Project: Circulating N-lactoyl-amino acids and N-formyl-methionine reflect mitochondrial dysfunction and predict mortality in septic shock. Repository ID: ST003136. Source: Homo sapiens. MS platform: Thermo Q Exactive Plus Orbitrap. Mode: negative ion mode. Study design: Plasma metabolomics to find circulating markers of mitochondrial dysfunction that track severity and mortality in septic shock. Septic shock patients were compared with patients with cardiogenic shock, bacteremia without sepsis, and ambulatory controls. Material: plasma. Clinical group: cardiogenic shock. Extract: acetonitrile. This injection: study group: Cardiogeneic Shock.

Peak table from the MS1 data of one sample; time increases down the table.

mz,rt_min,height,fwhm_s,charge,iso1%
104.036,9.50,1.3e4,70,-,-
131.010,9.50,1.2e4,50,-,-
139.999,9.50,1.1e4,13,-,-
500.905,9.50,1.0e4,11,-,-
139.976,9.50,1.0e4,38,-,-
214.072,9.50,1.0e4,12,-,-
73.013,9.50,9.4e3,13,-,-
337.899,9.52,1.1e4,24,-,-
625.972,9.55,1.5e4,7,-,-
352.938,9.55,1.1e4,19,-,-
355.978,9.57,1.4e4,173,-,-
117.030,9.57,1.2e4,13,-,-
267.066,9.57,1.1e4,33,-,-
267.091,9.57,1.1e4,24,-,-
168.067,9.57,9.3e3,28,-,-
141.023,9.59,2.0e4,21,-,-
161.036,9.59,1.2e4,24,-,-
158.970,9.61,2.1e4,287,-,-
300.968,9.61,1.5e4,136,-,-
145.014,9.61,1.2e4,12,-,-
270.889,9.61,1.2e4,93,-,-
450.980,9.63,1.3e4,17,-,-
245.961,9.63,1.1e4,21,-,-
169.062,9.63,1.0e4,30,-,-
170.046,9.63,1.0e4,15,-,-
391.909,9.66,2.0e4,205,-,-
265.148,9.66,1.4e4,9,-,-
144.046,9.66,1.1e4,21,-,-
194.989,9.66,1.0e4,17,-,-
130.957,9.66,8.4e3,11,-,-
198.963,9.68,1.2e4,17,-,-
288.992,9.68,9.7e3,19,-,-
164.035,9.68,9.6e3,20,-,-
313.066,9.70,1.1e4,16,-,-
272.064,9.70,1.0e4,15,-,-
177.129,9.70,9.4e3,7,-,-
276.950,9.70,9.0e3,11,-,-
311.169,9.72,1.8e4,11,-,-
215.994,9.72,1.7e4,213,-,-
325.184,9.72,1.7e4,12,-,-
162.031,9.72,1.1e4,12,-,-
159.103,9.72,9.2e3,21,-,-
73.013,9.74,1.3e4,26,-,-
162.960,9.74,1.2e4,21,-,-
180.042,9.74,1.1e4,44,-,-
141.012,9.77,2.1e4,26,-,-
141.023,9.77,1.9e4,21,-,-
280.958,9.77,1.7e4,275,-,-
422.928,9.77,1.5e4,266,-,-
144.020,9.77,1.2e4,30,-,-
144.992,9.77,1.2e4,20,-,-
98.967,9.77,1.1e4,22,-,-
134.025,9.79,1.2e4,20,-,-
170.057,9.79,9.6e3,8,-,-
352.938,9.81,1.1e4,11,-,-
116.044,9.83,1.1e4,25,-,-
259.921,9.85,1.3e4,24,-,-
384.971,9.85,1.2e4,21,-,-
167.046,9.85,8.9e3,7,-,-
123.902,9.88,1.1e4,21,-,-
194.915,9.88,9.2e3,19,-,-
155.071,9.88,9.1e3,16,-,-
227.087,9.88,8.8e3,8,-,-
156.952,9.90,1.1e4,13,-,-
500.905,9.90,9.9e3,13,-,-
139.026,9.92,1.0e4,19,-,-
442.993,9.94,1.5e4,145,-,-
216.013,9.94,1.1e4,9,-,-
145.014,9.94,1.0e4,5,-,-
162.031,9.94,1.0e4,25,-,-
146.036,9.94,9.8e3,13,-,-
162.960,9.96,1.0e4,8,-,-
147.012,9.99,1.2e4,33,-,-
168.030,9.99,9.5e3,8,-,-
237.951,10.01,1.5e4,186,-,-
450.980,10.01,1.3e4,79,-,-
108.046,10.01,1.2e4,25,-,-
98.967,10.01,1.0e4,21,-,-
173.035,10.03,1.6e4,62,-,-
169.062,10.03,1.2e4,17,-,-
175.062,10.03,1.2e4,25,-,-
114.936,10.03,9.6e3,19,-,-
213.002,10.03,8.8e3,17,-,-
84.021,10.05,1.8e4,566,-,-
105.019,10.05,1.3e4,52,-,-
234.983,10.05,1.3e4,41,-,-
162.056,10.05,1.1e4,9,-,-
239.872,10.05,1.1e4,13,-,-
118.952,10.07,2.0e4,296,-,-
192.088,10.07,1.2e4,19,-,-
334.928,10.07,1.0e4,15,-,-
178.843,10.10,1.2e4,75,-,-
299.006,10.10,1.1e4,8,-,-
134.025,10.10,1.0e4,25,-,-
122.976,10.10,8.7e3,13,-,-
245.961,10.12,1.1e4,17,-,-
295.005,10.12,1.1e4,40,-,-
115.023,10.12,1.0e4,19,-,-
177.129,10.14,9.7e3,8,-,-
141.023,10.16,1.9e4,11,-,-
159.103,10.16,8.6e3,11,-,-
267.091,10.21,1.1e4,17,-,-
145.014,10.21,1.1e4,12,-,-
337.899,10.21,1.1e4,28,-,-
227.998,10.23,1.2e4,20,-,-
259.921,10.23,1.1e4,17,-,-
146.036,10.23,9.8e3,12,-,-
462.938,10.23,9.7e3,12,-,-
440.884,10.25,1.4e4,26,-,-
384.972,10.25,1.1e4,13,-,-
148.052,10.25,9.9e3,13,-,-
396.931,10.25,9.9e3,19,-,-
295.920,10.27,1.4e4,62,-,-
228.009,10.27,1.2e4,16,-,-
132.057,10.29,1.4e4,141,-,-
268.131,10.29,1.3e4,134,-,-
144.020,10.29,1.2e4,15,-,-
185.118,10.29,1.1e4,95,-,-
141.067,10.29,1.1e4,13,-,-
164.047,10.29,9.3e3,19,-,-
164.035,10.29,9.0e3,16,-,-
311.169,10.32,1.7e4,9,-,-
173.046,10.32,1.6e4,213,-,-
325.184,10.32,1.4e4,13,-,-
255.961,10.32,1.3e4,95,-,-
234.929,10.32,1.3e4,16,-,-
116.044,10.32,1.1e4,89,-,-
264.016,10.32,1.1e4,36,-,-
216.013,10.32,1.0e4,24,-,-
352.938,10.34,1.2e4,54,-,-
131.046,10.34,1.2e4,50,-,-
159.103,10.34,9.9e3,5,-,-
73.013,10.36,1.1e4,9,-,-
112.023,10.36,1.0e4,7,-,-
155.009,10.36,9.3e3,37,-,-
172.968,10.38,1.2e4,12,-,-
111.045,10.38,8.7e3,9,-,-
122.976,10.38,8.4e3,12,-,-
139.026,10.40,9.1e3,12,-,-
162.056,10.43,9.9e3,17,-,-
194.989,10.45,1.1e4,12,-,-
134.944,10.47,1.0e4,9,-,-
194.915,10.47,1.0e4,11,-,-
274.907,10.47,8.8e3,22,-,-
239.872,10.49,9.0e3,12,-,-
144.111,10.49,8.5e3,11,-,-
190.074,10.51,1.4e4,130,-,-
335.902,10.51,1.3e4,193,-,-
141.092,10.51,1.3e4,102,-,-
131.010,10.51,1.2e4,97,-,-
440.884,10.51,1.2e4,9,-,-
146.036,10.51,1.0e4,15,-,-
128.072,10.51,9.6e3,12,-,-
144.992,10.54,1.2e4,32,-,-
168.067,10.54,1.2e4,46,-,-
268.902,10.54,1.1e4,42,-,-
157.016,10.56,1.2e4,41,-,-
180.042,10.56,1.1e4,21,-,-
96.029,10.56,9.8e3,25,-,-
125.024,10.58,1.4e4,145,-,-
146.046,10.58,1.3e4,94,-,-
144.045,10.58,9.2e3,21,-,-
442.938,10.60,1.5e4,205,-,-
462.938,10.60,9.6e3,11,-,-
500.905,10.60,9.1e3,9,-,-
311.169,10.63,2.2e4,17,-,-
265.148,10.63,1.7e4,16,-,-
339.200,10.63,1.4e4,11,-,-
170.057,10.63,1.3e4,46,-,-
425.124,10.63,9.9e3,20,-,-
228.009,10.63,9.4e3,9,-,-
267.066,10.63,9.3e3,13,-,-
437.037,10.63,9.0e3,8,-,-
118.030,10.65,1.2e4,78,-,-
174.041,10.67,1.7e4,320,-,-
156.952,10.67,1.1e4,21,-,-
197.903,10.67,9.1e3,15,-,-
242.873,10.67,8.9e3,13,-,-
170.046,10.69,1.3e4,182,-,-
166.015,10.69,1.3e4,56,-,-
141.056,10.69,9.1e3,13,-,-
116.924,10.69,8.4e3,7,-,-
141.072,10.71,1.3e4,157,-,-
185.082,10.74,1.3e4,67,-,-
216.013,10.74,9.4e3,34,-,-
310.141,10.74,8.8e3,11,-,-
148.973,10.76,1.3e4,104,-,-
245.961,10.76,1.3e4,34,-,-
145.087,10.76,1.1e4,89,-,-
172.968,10.76,9.2e3,16,-,-
118.051,10.76,8.9e3,8,-,-
208.994,10.78,1.4e4,138,-,-
259.921,10.78,1.1e4,37,-,-
440.884,10.78,1.1e4,12,-,-
145.014,10.78,1.0e4,8,-,-
198.983,10.78,9.3e3,24,-,-
398.124,10.80,1.7e4,169,-,-
144.020,10.80,1.3e4,29,-,-
131.046,10.80,1.1e4,65,-,-
141.023,10.82,1.7e4,11,-,-
144.992,10.82,1.1e4,53,-,-
189.077,10.82,1.1e4,7,-,-
242.104,10.82,9.7e3,8,-,-
162.031,10.82,9.7e3,42,-,-
228.009,10.85,1.2e4,13,-,-
172.062,10.85,1.2e4,22,-,-
82.954,10.85,1.0e4,12,-,-
203.056,10.85,9.2e3,9,-,-
147.012,10.85,8.9e3,8,-,-
124.052,10.87,1.4e4,9,-,-
108.046,10.87,1.2e4,202,-,-
267.091,10.87,1.2e4,17,-,-
317.046,10.89,1.6e4,28,-,-
270.935,10.89,1.3e4,48,-,-
348.935,10.89,1.2e4,24,-,-
155.010,10.91,9.6e3,12,-,-
158.127,10.91,8.7e3,11,-,-
141.023,10.93,1.9e4,15,-,-
192.088,10.93,1.2e4,49,-,-
164.047,10.93,9.3e3,16,-,-
140.962,10.96,1.6e4,241,-,-
180.042,10.96,1.2e4,24,-,-
164.035,10.96,1.1e4,21,-,-
396.931,10.96,9.4e3,17,-,-
156.030,10.98,1.5e4,177,-,-
94.972,10.98,1.1e4,41,-,-
522.887,10.98,1.1e4,19,-,-
122.976,10.98,1.0e4,9,-,-
173.962,11.00,1.4e4,15,-,-
169.062,11.00,1.1e4,46,-,-
188.998,11.02,1.2e4,50,-,-
144.111,11.02,9.9e3,20,-,-
73.013,11.02,9.0e3,12,-,-
104.036,11.04,1.2e4,45,-,-
448.989,11.04,1.1e4,89,-,-
141.012,11.07,1.9e4,33,-,-
194.915,11.07,1.1e4,9,-,-
159.103,11.07,1.1e4,13,-,-
239.872,11.07,9.1e3,13,-,-
325.968,11.09,1.7e4,222,-,-
392.025,11.09,1.4e4,158,-,-
162.056,11.09,1.1e4,17,-,-
283.029,11.09,1.1e4,16,-,-
96.029,11.11,9.8e3,22,-,-
141.023,11.13,1.8e4,26,-,-
175.062,11.13,1.3e4,145,-,-
88.024,11.13,1.0e4,52,-,-
368.871,11.15,9.7e3,11,-,-
149.024,11.15,8.4e3,8,-,-
134.025,11.18,1.2e4,21,-,-
159.030,11.18,1.1e4,44,-,-
440.884,11.18,1.1e4,11,-,-
382.906,11.18,9.0e3,15,-,-
403.000,11.20,1.7e4,340,-,-
276.950,11.20,1.5e4,186,-,-
105.019,11.20,1.1e4,59,-,-
118.999,11.20,1.1e4,32,-,-
311.169,11.22,2.0e4,22,-,-
194.915,11.22,1.4e4,16,-,-
295.920,11.24,1.1e4,17,-,-
398.124,11.24,1.1e4,9,-,-
141.056,11.24,1.0e4,42,-,-
267.066,11.24,8.2e3,15,-,-
342.000,11.26,1.1e4,19,-,-
259.921,11.29,1.4e4,11,-,-
267.091,11.29,1.2e4,8,-,-
167.046,11.29,1.1e4,42,-,-
161.036,11.29,1.0e4,100,-,-
111.045,11.29,1.0e4,21,-,-
145.014,11.29,9.8e3,20,-,-
198.918,11.29,8.3e3,12,-,-
194.989,11.31,1.2e4,16,-,-
144.111,11.31,7.7e3,16,-,-
238.994,11.33,2.0e4,329,-,-
342.979,11.33,1.2e4,126,-,-
180.840,11.33,1.0e4,36,-,-
141.067,11.33,9.9e3,12,-,-
295.005,11.35,1.4e4,122,-,-
124.052,11.35,1.2e4,60,-,-
98.967,11.35,9.6e3,25,-,-
141.023,11.37,1.9e4,53,-,-
166.015,11.37,1.2e4,16,-,-
227.998,11.37,1.0e4,75,-,-
194.915,11.40,1.5e4,15,-,-
82.954,11.40,1.0e4,44,-,-
264.016,11.40,8.5e3,8,-,-
155.009,11.42,1.2e4,46,-,-
116.045,11.42,1.1e4,106,-,-
236.919,11.42,1.1e4,19,-,-
172.062,11.42,9.7e3,12,-,-
268.131,11.42,8.4e3,16,-,-
141.012,11.44,2.1e4,40,-,-
469.029,11.44,1.6e4,218,-,-
170.057,11.44,9.4e3,11,-,-
150.056,11.46,1.2e4,112,-,-
295.086,11.46,9.5e3,13,-,-
168.067,11.46,8.2e3,8,-,-
173.962,11.48,1.2e4,11,-,-
242.873,11.48,1.2e4,42,-,-
147.947,11.48,1.0e4,16,-,-
155.072,11.48,7.2e3,8,-,-
141.012,11.51,1.9e4,44,-,-
178.843,11.51,1.2e4,100,-,-
144.020,11.51,1.2e4,21,-,-
462.938,11.53,1.5e4,91,-,-
172.885,11.53,1.3e4,11,-,-
371.869,11.53,1.0e4,21,-,-
164.047,11.53,9.8e3,20,-,-
356.898,11.53,7.8e3,7,-,-
159.030,11.55,1.3e4,17,-,-
98.036,11.55,9.8e3,12,-,-
159.103,11.55,9.6e3,13,-,-
154.928,11.57,1.1e4,16,-,-
234.929,11.57,9.5e3,12,-,-
123.902,11.59,1.5e4,161,-,-
122.976,11.59,1.1e4,19,-,-
194.915,11.62,1.5e4,7,-,-
169.062,11.62,1.1e4,57,-,-
73.013,11.62,9.5e3,26,-,-
528.967,11.62,9.0e3,12,-,-
139.999,11.62,8.7e3,16,-,-
347.003,11.62,7.9e3,9,-,-
158.009,11.64,9.6e3,5,-,-
314.906,11.64,9.4e3,21,-,-
311.169,11.66,2.2e4,12,-,-
276.895,11.66,1.5e4,103,-,-
265.148,11.66,1.4e4,11,-,-
339.200,11.66,1.2e4,9,-,-
371.869,11.66,9.4e3,17,-,-
295.920,11.66,9.1e3,25,-,-
167.046,11.68,1.1e4,15,-,-
197.998,11.68,1.0e4,12,-,-
175.946,11.68,1.0e4,19,-,-
173.046,11.70,1.2e4,49,-,-
162.031,11.70,1.2e4,67,-,-
352.938,11.70,1.1e4,45,-,-
116.983,11.70,8.6e3,17,-,-
158.046,11.73,8.8e3,15,-,-
105.019,11.75,1.3e4,164,-,-
274.906,11.75,1.2e4,114,-,-
139.026,11.75,9.6e3,8,-,-
185.082,11.77,1.2e4,42,-,-
198.984,11.77,1.1e4,96,-,-
101.981,11.77,9.9e3,16,-,-
98.974,11.77,9.3e3,25,-,-
275.880,11.77,8.1e3,15,-,-
154.928,11.77,7.9e3,8,-,-
144.992,11.79,1.1e4,87,-,-
115.023,11.79,9.9e3,40,-,-
255.961,11.84,1.2e4,17,-,-
94.972,11.84,1.1e4,37,-,-
348.935,11.84,1.0e4,21,-,-
335.902,11.84,9.4e3,12,-,-
210.973,11.84,8.7e3,8,-,-
146.036,11.84,8.4e3,8,-,-
102.028,11.84,8.1e3,9,-,-
391.909,11.86,1.8e4,152,-,-
294.906,11.86,1.1e4,116,-,-
148.973,11.88,1.2e4,34,-,-
242.873,11.88,1.2e4,12,-,-
128.010,11.88,9.3e3,20,-,-
159.103,11.88,9.1e3,13,-,-
176.952,11.88,9.1e3,11,-,-
267.066,11.88,8.5e3,12,-,-
197.998,11.88,8.4e3,13,-,-
267.091,11.90,9.8e3,32,-,-
366.986,11.90,9.3e3,11,-,-
376.909,11.90,8.9e3,8,-,-
157.026,11.90,8.2e3,40,-,-
96.029,11.90,8.1e3,15,-,-
117.030,11.93,1.2e4,94,-,-
339.928,11.95,1.1e4,24,-,-
158.127,11.95,1.1e4,21,-,-
159.030,11.97,1.0e4,21,-,-
131.046,11.97,9.7e3,16,-,-
167.046,11.99,1.0e4,13,-,-
356.910,11.99,7.5e3,13,-,-
98.967,12.01,1.1e4,15,-,-
116.983,12.01,1.1e4,19,-,-
203.056,12.01,9.3e3,11,-,-
145.062,12.01,8.8e3,13,-,-
144.020,12.04,1.2e4,53,-,-
145.014,12.04,9.4e3,5,-,-
333.858,12.06,8.2e3,7,-,-
149.009,12.06,7.9e3,8,-,-
334.928,12.10,1.4e4,189,-,-
150.056,12.10,1.2e4,61,-,-
141.072,12.10,1.0e4,16,-,-
116.046,12.10,9.3e3,13,-,-
162.056,12.10,9.2e3,19,-,-
141.011,12.12,1.7e4,66,-,-
313.066,12.12,1.4e4,205,-,-
198.918,12.12,1.3e4,74,-,-
170.057,12.12,1.2e4,42,-,-
272.895,12.12,8.9e3,9,-,-
330.902,12.12,8.8e3,24,-,-
116.924,12.15,1.8e4,63,-,-
213.002,12.15,1.5e4,156,-,-
154.928,12.15,1.1e4,17,-,-
267.091,12.15,1.0e4,29,-,-
